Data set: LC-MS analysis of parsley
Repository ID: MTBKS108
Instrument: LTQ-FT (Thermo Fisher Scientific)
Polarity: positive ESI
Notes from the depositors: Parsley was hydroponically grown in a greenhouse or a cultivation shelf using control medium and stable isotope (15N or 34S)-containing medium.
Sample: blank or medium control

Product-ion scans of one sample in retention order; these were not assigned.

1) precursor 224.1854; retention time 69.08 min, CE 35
182.9244 : 10000
207.1234 : 6362
208.1649 : 2141
206.1998 : 567
178.1248 : 393
209.8647 : 219
204.0278 : 130

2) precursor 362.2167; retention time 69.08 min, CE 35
343.9991 : 10000
344.7087 : 5610
177.9588 : 1738
302.3705 : 1707
313.1650 : 1682
345.3822 : 1619
234.2495 : 1605
268.1446 : 1382
319.3366 : 1250
209.2250 : 1163
339.3477 : 1156
189.0880 : 906
206.7561 : 905
321.1000 : 887
167.1584 : 882
327.2439 : 870
154.0535 : 835
124.9049 : 826

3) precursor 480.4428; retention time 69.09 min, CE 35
462.2645 : 10000
463.2120 : 5610
234.2131 : 1523
444.7923 : 1428
309.3354 : 1331
383.0851 : 1270
167.0031 : 1263
431.2624 : 1218
356.0404 : 1136
406.2562 : 1103
431.9883 : 963
166.1828 : 834
336.0713 : 812
439.1936 : 807
442.6824 : 805
278.0734 : 788
420.6545 : 782
137.0645 : 777

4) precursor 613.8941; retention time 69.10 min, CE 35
551.2557 : 10000
483.3656 : 8950
441.3120 : 8379
294.2396 : 7739
336.7617 : 7183
577.4896 : 7046
398.0305 : 6938
525.0450 : 6406
456.3915 : 6255
194.9217 : 5493
424.1699 : 5454
339.2477 : 5005
539.3686 : 4771
499.7267 : 4729
442.0820 : 4626
309.3734 : 4619
553.2947 : 4500
554.4584 : 4395

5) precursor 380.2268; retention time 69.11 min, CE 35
362.3581 : 10000
363.2397 : 6353
361.2663 : 2443
344.4045 : 2236
345.0599 : 2126
320.1868 : 1466
259.1281 : 1406
141.9627 : 1238
122.9515 : 1046
321.1325 : 968
333.7760 : 840
325.1288 : 807
222.1793 : 762
357.1460 : 737
335.2050 : 720
302.2318 : 689
295.3612 : 682
205.0887 : 609

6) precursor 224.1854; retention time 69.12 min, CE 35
182.9412 : 10000
207.0139 : 7441
208.0325 : 2039
206.0889 : 677
200.8934 : 562
178.0824 : 327
209.9202 : 216
193.1416 : 120

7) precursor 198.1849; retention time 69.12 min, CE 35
82.8993 : 10000
97.0271 : 9287
107.0193 : 5723
80.9706 : 5410
121.1095 : 5088
94.9855 : 4487
68.9925 : 4402
128.0959 : 3467
93.0103 : 3386
110.9934 : 3206
99.9938 : 3057
180.1091 : 2554
114.0416 : 2498
78.9770 : 2255
125.1005 : 1909
70.9117 : 1827
109.0392 : 1740
71.9075 : 1709

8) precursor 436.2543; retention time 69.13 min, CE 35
418.4088 : 10000
419.1951 : 3210
387.0971 : 1930
394.1163 : 1647
350.3748 : 1296
262.9695 : 1166
348.4005 : 1121
391.2667 : 1082
318.3958 : 957
394.8138 : 766
338.3074 : 729
362.2709 : 717
213.0842 : 676
277.3029 : 676
179.0282 : 674
165.1537 : 659
279.1453 : 632
262.0684 : 546

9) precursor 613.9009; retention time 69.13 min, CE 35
553.2991 : 10000
595.3521 : 5337
457.1262 : 4409
399.3646 : 4351
539.5075 : 3650
425.2145 : 3567
596.7125 : 3335
310.0566 : 3064
379.3962 : 2869
572.5370 : 2722
515.1373 : 2517
249.0154 : 2515
530.4126 : 2397
291.1675 : 2335
577.5569 : 2307
237.0869 : 2190
397.3552 : 2035
309.1670 : 1846

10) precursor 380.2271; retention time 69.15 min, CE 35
362.2532 : 10000
363.2807 : 2632
320.2038 : 1257
322.3372 : 1211
323.2127 : 1151
317.0233 : 1132
110.8649 : 1113
303.2718 : 1033
318.3624 : 853
371.3853 : 828
336.9955 : 729
348.1655 : 526
361.3405 : 521
280.3085 : 511
356.9813 : 450
252.2162 : 433
269.2154 : 429
307.9329 : 406

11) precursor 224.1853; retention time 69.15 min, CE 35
182.9427 : 10000
207.0598 : 7471
208.0365 : 1858
206.1808 : 1037
200.8523 : 709
178.0626 : 321
164.0661 : 155
188.1555 : 146

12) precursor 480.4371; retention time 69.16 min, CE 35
463.1259 : 10000
462.1519 : 5322
444.4364 : 2808
381.4364 : 1584
434.9532 : 1395
423.2715 : 1270
234.0012 : 1102
226.9540 : 866
248.9372 : 833
448.4225 : 764
333.1505 : 613
422.1841 : 593
404.7741 : 571
438.9237 : 543
170.8863 : 530
267.9388 : 513
251.2842 : 512
312.0758 : 492

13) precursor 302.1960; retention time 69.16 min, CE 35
285.0117 : 10000
284.1436 : 2479
266.8469 : 1130
95.0459 : 777
166.8983 : 745
97.0505 : 722
271.1069 : 638
253.1725 : 602
243.0215 : 589
258.2293 : 343
261.0741 : 320
237.0089 : 286
244.2039 : 267
168.9828 : 239
209.2258 : 232
109.0964 : 223
126.9374 : 204
288.0962 : 203

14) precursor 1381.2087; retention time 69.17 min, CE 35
1323.6941 : 10000

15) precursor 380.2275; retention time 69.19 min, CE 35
362.4200 : 10000
339.3499 : 1747
321.9655 : 1626
292.3007 : 1543
363.2761 : 1515
351.8842 : 1355
359.9970 : 1207
323.0135 : 1163
334.2601 : 1139
336.3152 : 1102
338.7274 : 1048
181.0962 : 737
219.2660 : 736
129.0453 : 702
320.1418 : 674
123.1424 : 601
348.8591 : 574
175.1507 : 574

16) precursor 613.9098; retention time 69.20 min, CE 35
595.2156 : 10000
596.1576 : 7397
425.1451 : 5576
367.4085 : 5103
553.4058 : 2927
354.0486 : 2803
463.1602 : 2769
364.8036 : 2103
296.9706 : 2102
597.0337 : 1985
551.6779 : 1874
277.1390 : 1818
497.6650 : 1653
225.0355 : 1573
421.1944 : 1522
575.2930 : 1475
441.2457 : 1417
249.9751 : 1416

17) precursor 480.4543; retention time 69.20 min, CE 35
463.1385 : 10000
462.2309 : 4907
445.2056 : 1268
261.1641 : 1224
422.2183 : 1086
260.1984 : 1063
471.1614 : 1011
391.2761 : 991
310.9607 : 786
237.1475 : 692
290.3095 : 671
444.1164 : 653
464.1198 : 651
423.3737 : 631
335.2167 : 596
293.2706 : 567
377.1447 : 542
315.3612 : 438

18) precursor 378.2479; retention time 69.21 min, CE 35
360.2621 : 10000
361.1698 : 9854
144.9093 : 2720
318.2670 : 2107
288.7798 : 1722
336.9648 : 1644
290.9239 : 1569
123.0465 : 1549
342.1442 : 1289
285.9715 : 1277
314.7857 : 1241
264.1458 : 1211
340.1436 : 1122
363.2583 : 1085
219.2343 : 1056
318.8701 : 1016
277.9409 : 978
350.1640 : 938

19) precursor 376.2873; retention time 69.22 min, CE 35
358.7942 : 10000
341.0392 : 7329
251.0834 : 2305
334.3625 : 2157
168.9549 : 1844
220.7549 : 1625
122.9197 : 1476
317.3300 : 1475
335.0695 : 1405
124.9786 : 1134
293.0526 : 1085
341.7469 : 1027
165.1805 : 947
264.9125 : 947
179.1889 : 945
323.1340 : 933
244.0681 : 898
180.9568 : 896

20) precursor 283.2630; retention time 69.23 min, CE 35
265.1899 : 10000
247.2308 : 3708
94.9738 : 1584
149.0545 : 1560
121.0096 : 1038
135.1199 : 970
163.2020 : 959
241.0576 : 947
109.1086 : 925
123.1500 : 867
107.0063 : 849
225.0781 : 750
155.1052 : 725
151.1718 : 711
97.0057 : 672
137.1663 : 632
267.0783 : 611
165.1563 : 533

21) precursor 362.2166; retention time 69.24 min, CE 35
344.1500 : 10000
344.9273 : 4456
302.0092 : 2642
312.9239 : 2020
169.1187 : 1899
318.1872 : 1886
326.6552 : 1581
316.2036 : 1475
274.0912 : 1453
297.9169 : 1344
148.9969 : 1043
201.9450 : 994
185.1910 : 959
110.9510 : 925
299.0605 : 925
254.1313 : 922
285.0165 : 876
317.1454 : 875

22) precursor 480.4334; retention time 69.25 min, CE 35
463.0778 : 10000
462.3803 : 8252
364.2505 : 1769
176.9448 : 1036
429.2685 : 910
337.2541 : 814
416.9853 : 802
357.3777 : 748
305.2746 : 745
435.4977 : 707
340.7306 : 681
264.3191 : 648
374.9422 : 571
437.2187 : 567
444.8139 : 537
338.1249 : 510
181.1982 : 506
424.3214 : 502

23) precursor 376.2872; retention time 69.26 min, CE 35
359.3898 : 10000
341.2224 : 8545
327.2521 : 4548
334.3426 : 4192
202.9520 : 2546
156.8764 : 2502
276.0988 : 2443
159.9576 : 2080
316.2632 : 1855
255.2040 : 1659
330.2521 : 1571
212.8264 : 1516
292.1458 : 1512
323.0615 : 1504
335.9863 : 1461
335.2764 : 1398
140.9695 : 1343
115.0185 : 1298

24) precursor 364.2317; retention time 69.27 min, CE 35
346.2281 : 10000
319.7724 : 2340
347.2409 : 2089
328.4030 : 1761
237.2117 : 1433
287.0380 : 1098
317.9228 : 1070
278.8602 : 940
306.2766 : 861
208.8589 : 858
234.1848 : 771
329.1064 : 756
136.1357 : 621
112.8534 : 600
326.9076 : 600
304.3099 : 570
109.0247 : 563
299.8875 : 541

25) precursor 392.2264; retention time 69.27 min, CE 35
148.9086 : 10000
149.9308 : 8159
374.4227 : 5415
166.9516 : 4160
279.2845 : 2417
167.8879 : 2328
280.0330 : 1472
333.1351 : 969
341.2145 : 910
361.0039 : 856
349.1322 : 711
258.9824 : 689
237.1573 : 674
260.8140 : 627
357.2979 : 612
332.2525 : 579
195.0017 : 563
338.2378 : 563

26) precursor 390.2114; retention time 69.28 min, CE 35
341.3087 : 10000
372.6639 : 5303
371.7708 : 4006
355.1142 : 1692
171.0014 : 953
345.0367 : 945
301.3719 : 834
222.2200 : 807
169.0258 : 764
328.3941 : 731
348.8305 : 686
309.2278 : 622
268.3143 : 561
152.9624 : 553
189.0677 : 537
154.9239 : 535
191.0503 : 508
307.3051 : 494

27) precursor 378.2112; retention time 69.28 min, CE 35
360.1601 : 10000
329.2181 : 5244
361.1193 : 5151
369.0615 : 5151
289.0909 : 5078
343.1291 : 4062
122.9979 : 1943
363.8384 : 1898
306.1684 : 1476
296.0093 : 1422
202.2421 : 1334
130.8394 : 1072
334.2465 : 1028
158.9184 : 977
273.9869 : 976
155.0298 : 975
197.1971 : 822
224.0196 : 762

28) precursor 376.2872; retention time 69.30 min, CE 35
358.3413 : 10000
359.3119 : 8623
341.1522 : 6182
333.0123 : 2363
232.2946 : 2267
299.0739 : 2197
331.1356 : 2083
169.1050 : 2062
256.9103 : 1942
305.2460 : 1692
345.1505 : 1616
360.1417 : 1459
326.6909 : 1414
273.2536 : 1238
250.0188 : 1112
334.0668 : 1105
122.8889 : 1074
293.0521 : 977

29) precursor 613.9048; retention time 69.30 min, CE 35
509.2807 : 10000
483.3777 : 7739
560.3679 : 6875
481.2112 : 6211
581.6136 : 5947
409.6574 : 5557
525.3805 : 5273
277.0973 : 5259
554.5358 : 5093
595.3986 : 4939
537.3322 : 4705
499.4470 : 4517
252.2123 : 4226
383.4193 : 4089
217.1696 : 3889
313.2689 : 3848
325.0957 : 3843
398.1001 : 3706

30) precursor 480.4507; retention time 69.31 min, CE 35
463.2157 : 10000
462.5646 : 2078
393.2697 : 1499
445.2485 : 866
378.4400 : 759
420.5047 : 663
450.3691 : 535
456.8005 : 535
444.2364 : 507
405.8874 : 402
391.1342 : 373
340.9653 : 370
401.3893 : 352
279.1944 : 339
337.1862 : 312
380.2386 : 311
200.9701 : 305
403.3876 : 305

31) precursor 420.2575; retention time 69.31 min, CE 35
402.4821 : 10000
401.8112 : 5146
386.1590 : 3047
357.0747 : 2952
403.1097 : 2952
253.0764 : 2759
375.3074 : 2346
140.9278 : 2255
288.8499 : 2167
384.7755 : 1844
418.7511 : 1732
270.1618 : 1641
371.1071 : 1630
223.0956 : 1584
337.3055 : 1381
262.1656 : 1333
170.9690 : 1320
207.0309 : 1320

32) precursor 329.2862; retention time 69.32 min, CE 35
311.2285 : 10000
252.9715 : 6548
250.9420 : 2532
255.1119 : 2296
287.8765 : 2096
297.2612 : 1449
283.1395 : 1370
225.0978 : 1071
311.9956 : 930
174.9135 : 740
123.0704 : 709
270.8386 : 608
181.1004 : 530
197.0670 : 511
241.2498 : 480
239.1845 : 465
293.2371 : 456
285.3408 : 435

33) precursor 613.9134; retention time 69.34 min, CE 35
541.4219 : 10000
596.4252 : 9746
425.8083 : 5195
381.3709 : 4985
595.0388 : 4546
313.1204 : 4138
537.3165 : 3389
483.6880 : 2859
437.3522 : 2852
293.2875 : 2842
553.3289 : 2717
253.1794 : 2681
341.3392 : 2593
514.5528 : 2534
310.0252 : 2468
268.9616 : 2378
597.9894 : 2307
526.3534 : 2291

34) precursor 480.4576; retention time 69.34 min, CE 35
463.1952 : 10000
462.5489 : 6816
420.2666 : 1016
444.7128 : 1015
392.0956 : 832
390.9251 : 641
448.4734 : 621
336.2845 : 500
431.0577 : 435
235.1386 : 396
421.8688 : 374
236.9593 : 370
421.1542 : 363
472.5022 : 350
168.9920 : 336
247.1489 : 334
157.1049 : 323
437.1201 : 320

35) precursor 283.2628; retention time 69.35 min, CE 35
265.2896 : 10000
247.1996 : 6157
135.0077 : 2063
266.9333 : 1949
95.0288 : 1650
120.8657 : 1620
109.0427 : 1608
149.0465 : 1382
163.1667 : 999
96.9787 : 977
237.1641 : 953
268.1069 : 944
123.1148 : 925
225.0442 : 914
80.9395 : 885
168.9817 : 616
111.0771 : 607
195.0792 : 520

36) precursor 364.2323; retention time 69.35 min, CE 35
346.1911 : 10000
329.0449 : 4526
322.8777 : 1492
176.0384 : 1414
277.9802 : 1080
306.2677 : 1033
227.2029 : 1021
347.1855 : 1017
237.0643 : 975
318.0061 : 966
304.0387 : 963
266.0407 : 928
297.1437 : 836
221.8876 : 662
277.0933 : 621
204.0725 : 525
175.1331 : 453
259.1618 : 423

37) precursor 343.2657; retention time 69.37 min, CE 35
325.2179 : 10000
307.2792 : 370

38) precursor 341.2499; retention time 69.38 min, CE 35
323.2092 : 10000
305.1977 : 362
135.0079 : 296
120.9796 : 289
147.0010 : 209
306.2699 : 136
175.1088 : 131
149.0756 : 131
294.9299 : 121
208.9617 : 106
188.8902 : 103
253.0011 : 100

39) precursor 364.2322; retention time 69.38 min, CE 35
346.2291 : 10000
346.9087 : 2098
223.0154 : 1406
306.1559 : 1266
318.0305 : 1210
328.1582 : 1188
270.0737 : 1141
294.1087 : 970
157.0298 : 945
326.0082 : 931
220.2817 : 854
151.8059 : 809
301.0471 : 696
137.1035 : 642
191.0671 : 590
340.7343 : 567
287.1904 : 560
274.0139 : 516

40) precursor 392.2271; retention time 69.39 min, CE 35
148.8894 : 10000
150.0574 : 4761
167.0770 : 2056
375.2925 : 1453
168.0165 : 1389
280.1747 : 1383
343.0660 : 1011
279.2249 : 991
357.6599 : 868
260.7854 : 626
355.4213 : 569
281.1162 : 504
269.0672 : 491
373.4221 : 423
340.8974 : 410
259.2726 : 409
266.3143 : 404
238.1201 : 367

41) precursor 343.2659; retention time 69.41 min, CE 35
325.2114 : 10000
307.2542 : 397

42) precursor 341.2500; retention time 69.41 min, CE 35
323.3266 : 10000
247.3057 : 503
135.0212 : 495
305.3359 : 446
120.9909 : 304
245.1454 : 300
149.1582 : 298
123.0704 : 285
109.0944 : 263
299.3065 : 199
160.9055 : 174
146.9714 : 162
168.9375 : 153
163.1549 : 145
183.0245 : 144
195.0026 : 142
203.0640 : 139
189.1657 : 129

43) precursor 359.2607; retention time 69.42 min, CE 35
341.1921 : 10000
171.0348 : 893
251.2961 : 868
341.9675 : 583
323.3591 : 580
263.1606 : 566
227.2139 : 445
123.0082 : 281
331.0696 : 276
120.9614 : 269
298.9032 : 263
348.7653 : 250
297.0854 : 234
197.0759 : 225
160.1709 : 206
260.2696 : 195
275.0293 : 189
183.1531 : 180

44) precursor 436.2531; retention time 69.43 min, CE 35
419.1559 : 10000
418.5073 : 8052
384.9108 : 1621
400.2312 : 1069
390.2953 : 1068
404.4897 : 770
391.1397 : 677
342.8132 : 631
155.1768 : 609
362.1217 : 608
401.2950 : 598
203.0186 : 588
278.1980 : 551
376.1297 : 502
380.0864 : 468
378.3724 : 412
422.8445 : 382
137.1094 : 332

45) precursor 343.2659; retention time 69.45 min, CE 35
325.2207 : 10000
307.1634 : 284
247.2572 : 160
325.9388 : 144

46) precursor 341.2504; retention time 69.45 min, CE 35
323.2562 : 10000
305.2322 : 526
135.0595 : 434
120.9756 : 349
147.0507 : 214
109.0839 : 186
149.0992 : 138
157.0633 : 136
197.2355 : 135
123.0655 : 133
187.1505 : 127
205.1660 : 124
267.0776 : 124
223.1972 : 122
245.2257 : 117
209.0528 : 116
161.0158 : 101

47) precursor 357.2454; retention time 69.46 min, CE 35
341.1333 : 10000
313.3222 : 688
350.2008 : 550
251.2579 : 376
322.9044 : 363
263.1662 : 340
326.2516 : 336
302.9492 : 335
317.3320 : 329
273.7365 : 308
246.9784 : 282
299.2588 : 270
276.0123 : 260
323.7151 : 242
350.8402 : 211
220.1113 : 210
264.9939 : 203
315.9548 : 191

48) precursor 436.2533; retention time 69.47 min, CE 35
419.2382 : 10000
418.5008 : 5806
394.4843 : 601
391.0141 : 571
401.1777 : 504
361.1918 : 459
342.3401 : 456
372.9637 : 421
383.9346 : 355
192.9773 : 348
269.2607 : 323
155.0592 : 313
320.3365 : 291
221.1239 : 287
401.7821 : 276
278.7914 : 255
390.3786 : 248
316.6961 : 244

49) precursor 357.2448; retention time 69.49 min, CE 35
341.3048 : 10000
323.2703 : 1510
251.2586 : 629
255.0620 : 569
151.1573 : 563
135.1515 : 539
318.1905 : 504
336.3137 : 489
315.0211 : 464
185.2104 : 420
256.1851 : 364
223.1305 : 326
203.0837 : 317
265.3126 : 315
195.1287 : 313
342.1810 : 304
327.1318 : 285
313.3326 : 275

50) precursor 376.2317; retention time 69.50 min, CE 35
341.3459 : 10000
326.8998 : 7275
340.6919 : 6465
255.1002 : 4392
348.4326 : 3899
345.0957 : 3872
334.9808 : 3022
152.9721 : 2915
367.7311 : 2578
298.8626 : 2262
289.1348 : 2189
322.9836 : 2153
345.9840 : 2072
324.9535 : 1835
359.3778 : 1781
319.3610 : 1697
238.2098 : 1616
121.1107 : 1547

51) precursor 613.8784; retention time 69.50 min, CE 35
596.1765 : 10000
553.4512 : 8301
595.1694 : 7817
568.2561 : 7495
339.1216 : 5503
555.4905 : 4846
486.9165 : 4622
572.8188 : 4119
351.2479 : 3745
326.2038 : 3384
311.0938 : 3269
455.2938 : 3108
285.3482 : 2859
383.1706 : 2820
525.4813 : 2795
321.1845 : 2649
238.2188 : 2622
497.3683 : 2537

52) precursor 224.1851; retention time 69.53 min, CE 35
182.8804 : 10000
207.0403 : 6909
208.1106 : 2112
205.9493 : 443
178.0671 : 328
180.0506 : 130

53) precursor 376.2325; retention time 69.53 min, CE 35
359.0865 : 10000
358.1743 : 9761
341.4145 : 7710
313.2594 : 5776
345.0621 : 4998
340.4028 : 4170
289.3203 : 3601
168.9136 : 2419
331.1046 : 2351
315.0492 : 1979
123.0800 : 1973
114.1213 : 1624
185.2324 : 1475
194.9678 : 1312
317.9927 : 1236
120.9354 : 1230
347.3002 : 1228
242.8441 : 1075

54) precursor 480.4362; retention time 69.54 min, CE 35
463.1927 : 10000
434.0255 : 472
444.4315 : 394
423.4357 : 361
357.3249 : 329
472.1217 : 316
313.1765 : 298
295.2522 : 278
236.0998 : 251
422.0508 : 242
428.9698 : 217
324.9572 : 213
392.4403 : 164
435.1046 : 162
289.9841 : 161
349.9531 : 158
363.1915 : 145
426.4878 : 142

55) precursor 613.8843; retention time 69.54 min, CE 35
595.3939 : 10000
553.3766 : 4182
508.6058 : 4141
309.0613 : 4062
369.1351 : 3796
509.6145 : 2866
323.1630 : 2590
265.0953 : 2566
351.3631 : 2373
383.2885 : 2354
523.2864 : 2347
465.4128 : 2296
439.3663 : 2208
325.0650 : 2151
522.2445 : 2026
344.1556 : 2003
181.0547 : 2001
512.5760 : 1855

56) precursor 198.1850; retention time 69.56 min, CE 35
96.9791 : 10000
106.9785 : 7334
120.9773 : 6348
81.0738 : 4570
94.9501 : 4500
68.8807 : 4480
111.1115 : 4185
93.0045 : 3848
100.0037 : 3171
114.0587 : 2988
128.0044 : 2559
125.0435 : 2463
85.9738 : 2222
180.0636 : 2185
78.9447 : 2123
71.9005 : 2079
66.9520 : 1985
108.9822 : 1753

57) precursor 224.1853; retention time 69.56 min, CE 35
182.9026 : 10000
206.9401 : 6626
208.0618 : 1554
200.9024 : 591
178.0772 : 264
196.2157 : 176
180.0176 : 153
209.9364 : 125

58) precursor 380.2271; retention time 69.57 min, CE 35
362.1222 : 10000
363.2227 : 5845
334.2700 : 4114
292.3459 : 3140
339.0267 : 2742
336.2693 : 2585
290.2581 : 2015
371.0921 : 1233
278.0692 : 1205
207.1394 : 1089
212.2351 : 906
241.0284 : 837
320.2588 : 810
192.0089 : 771
308.2598 : 771
168.9856 : 732
353.1241 : 720
337.2005 : 681

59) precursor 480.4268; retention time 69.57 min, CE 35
463.2431 : 10000
444.3392 : 583
445.1476 : 551
437.4284 : 464
422.2415 : 371
335.1464 : 307
439.1569 : 296
424.0107 : 286
351.9924 : 282
414.8260 : 282
289.0489 : 270
453.8445 : 267
420.0988 : 236
396.3660 : 193
169.0853 : 182
182.8335 : 172
265.0948 : 171
225.1797 : 160

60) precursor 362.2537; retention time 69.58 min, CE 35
344.2679 : 10000
344.9994 : 5684
327.2425 : 2499
169.0508 : 2456
334.1896 : 2310
131.1192 : 1484
278.1025 : 1434
318.8497 : 1249
300.2389 : 1095
285.2308 : 865
185.0439 : 854
141.0985 : 835
305.2197 : 782
209.1006 : 747
138.1576 : 745
167.0239 : 687
163.2092 : 617
223.2667 : 599

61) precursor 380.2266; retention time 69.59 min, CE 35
362.2987 : 10000
344.3598 : 2433
338.9954 : 2200
374.0614 : 2036
206.9686 : 1620
363.2592 : 1323
286.2006 : 1283
320.2679 : 811
166.2107 : 737
335.2751 : 633
205.0317 : 585
217.1840 : 584
343.1628 : 508
329.0439 : 501
246.7590 : 484
159.8597 : 432
297.0157 : 427
290.2718 : 401

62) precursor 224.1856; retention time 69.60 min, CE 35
182.8120 : 10000
207.0804 : 6191
208.0486 : 2191
206.0305 : 491
200.8807 : 478
178.0283 : 236
209.8420 : 194
179.9856 : 129

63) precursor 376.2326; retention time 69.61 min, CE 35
358.3155 : 10000
341.0027 : 6797
359.1706 : 5576
334.7318 : 3147
366.9219 : 1876
289.2878 : 1304
241.2075 : 1285
327.1068 : 1213
318.9849 : 1149
352.8972 : 1132
155.1425 : 1113
331.9857 : 1085
284.3219 : 992
293.2456 : 761
113.0807 : 752
330.0394 : 724
168.9702 : 645
331.0117 : 607

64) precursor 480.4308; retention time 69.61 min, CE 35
463.1566 : 10000
462.3405 : 1757
444.7286 : 716
269.0597 : 428
471.1806 : 364
396.4012 : 329
423.3076 : 311
374.2322 : 294
305.1047 : 283
391.3212 : 280
375.4194 : 273
336.2161 : 215
408.2300 : 180
439.1558 : 177
167.0611 : 154
360.3904 : 152
363.1792 : 148
346.1752 : 131

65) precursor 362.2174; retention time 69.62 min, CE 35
344.2701 : 10000
345.1012 : 2537
284.8994 : 2119
326.0970 : 2009
214.0815 : 1718
333.3461 : 1709
305.1378 : 1697
123.1664 : 1616
208.2367 : 1323
244.7950 : 1313
279.1981 : 1267
232.0938 : 1149
321.3303 : 1136
207.2568 : 903
317.2016 : 891
195.1364 : 858
302.1003 : 858
327.3196 : 857

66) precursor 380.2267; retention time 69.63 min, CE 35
362.3702 : 10000
363.3515 : 2087
211.9542 : 1963
338.3857 : 1849
264.2593 : 1526
353.3518 : 944
282.0613 : 942
139.0061 : 756
314.0140 : 746
324.2271 : 745
300.1527 : 652
297.9374 : 576
317.2143 : 574
239.2207 : 478
316.1957 : 460
321.2896 : 443
306.2936 : 430
277.1558 : 412

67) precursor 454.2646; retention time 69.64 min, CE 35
436.1941 : 10000
437.1571 : 3757
418.3633 : 3274
408.1227 : 2354
393.3833 : 1881
331.0264 : 1094
294.1961 : 1006
339.3124 : 818
419.1373 : 815
345.2052 : 612
311.3299 : 507
366.7540 : 507
296.1726 : 497
312.2971 : 433
237.2474 : 400
385.3623 : 399
323.0348 : 399
376.2738 : 363

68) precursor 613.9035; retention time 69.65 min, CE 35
553.4113 : 10000
567.1733 : 9102
596.4659 : 7476
539.2782 : 6738
441.3102 : 5518
277.2221 : 5391
595.7437 : 5366
305.2320 : 5210
455.3017 : 5122
282.1094 : 4863
409.3221 : 4233
426.1078 : 3474
335.3708 : 3083
516.2877 : 2898
381.1616 : 2874
223.1052 : 2810
583.0372 : 2720
594.9781 : 2162

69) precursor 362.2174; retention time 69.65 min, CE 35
344.2974 : 10000
346.8805 : 2654
344.9921 : 2349
353.0899 : 2289
171.0314 : 2115
299.2653 : 1924
326.2358 : 1896
290.3356 : 1698
353.7002 : 1451
331.1705 : 1398
220.1826 : 1271
239.9222 : 1241
327.2231 : 1165
313.1957 : 1004
302.1909 : 969
240.9733 : 831
253.1933 : 795
193.1295 : 782

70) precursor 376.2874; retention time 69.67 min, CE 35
358.2271 : 10000
359.2033 : 5386
340.9486 : 3284
319.1754 : 2227
317.1507 : 1951
334.4018 : 1869
151.8427 : 1840
112.9787 : 1809
313.0783 : 1681
154.9479 : 1665
249.1928 : 1399
298.6808 : 1226
143.1530 : 1183
153.1147 : 1062
189.0466 : 1061
360.3159 : 1061
196.9084 : 1013
299.3692 : 944

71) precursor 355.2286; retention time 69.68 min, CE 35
337.2289 : 10000
267.0069 : 759
314.3369 : 582
223.1547 : 527
237.0230 : 365
211.2263 : 300
207.1515 : 288
297.1158 : 272
332.1900 : 271
209.1007 : 263
243.2805 : 235
319.3503 : 206
140.9719 : 198
163.0172 : 197
225.2285 : 187
269.1942 : 145
259.2524 : 139
187.1486 : 137

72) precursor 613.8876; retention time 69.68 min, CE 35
595.5663 : 10000
553.4429 : 6963
296.8375 : 6655
580.6409 : 5015
547.0316 : 4905
355.1460 : 4597
310.1324 : 4509
596.3889 : 4456
426.4456 : 4314
318.0374 : 3904
585.6834 : 3801
237.0273 : 3762
473.1786 : 3662
438.9503 : 3486
335.3369 : 3394
484.4277 : 3381
471.7511 : 3289
489.0117 : 3245

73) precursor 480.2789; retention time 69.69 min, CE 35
463.0742 : 10000
462.2972 : 5386
282.6912 : 778
417.1621 : 574
434.1268 : 506
420.0146 : 467
364.0650 : 422
426.3045 : 418
323.9164 : 404
437.1935 : 353
210.2322 : 296
181.1102 : 292
313.1102 : 273
470.1791 : 273
414.3372 : 255
434.8691 : 232
201.2231 : 214
395.7866 : 211

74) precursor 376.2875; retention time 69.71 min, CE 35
359.0820 : 10000
358.1626 : 7188
340.9453 : 3464
330.0244 : 1666
185.0712 : 1458
326.9965 : 1350
345.0793 : 1300
136.9234 : 1240
214.8071 : 1185
285.1360 : 1038
331.0776 : 947
317.8114 : 933
335.3448 : 930
169.2060 : 890
298.8735 : 869
323.2409 : 867
304.0406 : 862
316.1482 : 858
